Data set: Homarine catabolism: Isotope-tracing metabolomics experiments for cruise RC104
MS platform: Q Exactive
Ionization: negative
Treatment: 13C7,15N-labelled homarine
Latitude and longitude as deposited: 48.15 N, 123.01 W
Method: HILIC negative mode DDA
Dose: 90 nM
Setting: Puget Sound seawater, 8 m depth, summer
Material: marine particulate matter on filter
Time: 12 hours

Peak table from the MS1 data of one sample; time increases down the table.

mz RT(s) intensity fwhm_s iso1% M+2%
139.974 375 2.4e4 47 - -
243.062 377 2.9e4 16 - -
355.187 377 1.6e4 142 - -
156.056 377 1.4e4 42 - -
79.956 377 1.4e4 51 - -
107.024 378 2.9e4 28 - -
111.019 379 8.3e4 32 - -
61.017 379 5.3e4 5 - -
148.112 379 4.9e4 108 - -
306.058 379 4.2e4 31 - -
110.043 379 1.7e4 21 - -
61.115 382 8.7e4 12 - -
211.279 382 4.2e4 12 - -
265.157 382 1.6e4 40 - -
160.948 384 2.3e4 17 - -
179.957 384 1.8e4 25 - -
236.124 386 1.7e4 29 - -
212.025 386 1.5e4 34 - -
123.019 387 1.6e4 14 - -
90.008 387 1.3e4 21 - -
96.976 388 6.7e4 52 - -
165.074 388 1.5e4 29 - -
145.051 391 7.4e4 32 - -
136.050 391 5.1e4 28 - -
133.051 391 2.5e4 9 - -
66.008 391 2.3e4 10 - -
61.004 391 1.7e4 16 - -
113.034 391 1.6e4 14 - -
61.004 391 1.5e4 14 - -
119.024 391 1.5e4 37 - -
152.034 392 1.8e4 16 - -
212.361 392 1.2e4 23 - -
212.017 394 4.0e4 36 - -
172.121 394 2.2e4 20 - -
207.944 394 1.7e4 65 - -
244.905 395 1.5e4 67 - -
211.786 395 1.2e4 25 - -
141.000 396 7.4e4 26 - -
61.036 396 4.0e4 46 - -
121.028 396 2.8e4 8 - -
212.123 396 1.7e4 49 - -
61.017 397 8.5e4 10 - -
90.026 397 4.2e4 17 - -
100.945 397 2.7e4 44 - -
212.026 397 1.5e4 33 - -
101.023 399 1.7e4 25 - -
74.992 400 7.9e4 34 - -
131.035 400 3.9e4 5 - -
133.051 400 3.9e4 10 - -
165.077 400 1.5e4 29 - -
172.062 400 1.2e4 8 - -
105.988 402 3.7e4 29 - -
121.028 402 2.6e4 9 - -
104.927 402 1.9e4 43 - -
162.077 402 1.5e4 13 - -
325.184 404 1.7e4 80 - -
158.955 404 1.3e4 58 - -
159.029 405 4.7e4 26 - -
61.017 405 4.0e4 14 - -
71.013 405 1.5e4 30 - -
107.933 405 1.2e4 12 - -
61.115 407 6.1e4 12 - -
140.985 407 3.0e4 28 - -
250.036 407 1.4e4 9 - -
212.018 408 3.7e4 34 - -
212.236 409 2.8e4 17 - -
166.956 410 3.4e4 85 - -
212.054 411 9.2e4 22 - -
88.039 411 4.2e4 261 - -
204.912 411 3.0e4 43 - -
121.028 411 2.7e4 24 - -
112.039 411 1.7e4 36 - -
121.051 413 8.0e4 11 - -
133.051 413 6.9e4 11 - -
163.062 413 4.6e4 11 - -
211.279 413 4.3e4 15 - -
122.035 413 3.7e4 10 - -
146.071 413 2.8e4 16 - -
171.102 413 1.3e4 57 - -
61.005 413 1.3e4 31 - -
148.051 414 6.2e4 13 - -
130.040 414 5.7e4 12 - -
118.040 414 5.7e4 12 - -
188.939 414 5.4e4 68 - -
159.067 414 5.3e4 12 - -
162.066 414 3.2e4 13 - -
161.082 414 2.1e4 9 - -
164.082 414 1.8e4 11 - -
156.056 414 1.7e4 9 - -
160.051 414 1.5e4 9 - -
61.003 415 1.5e4 13 - -
114.018 417 4.0e4 9 - -
108.055 417 3.2e4 11 - -
119.060 417 2.3e4 11 - -
206.046 417 2.2e4 117 - -
177.077 417 1.9e4 25 - -
165.077 417 1.8e4 8 - -
272.018 417 1.6e4 39 - -
61.115 418 8.6e4 19 - -
107.043 418 5.9e4 13 - -
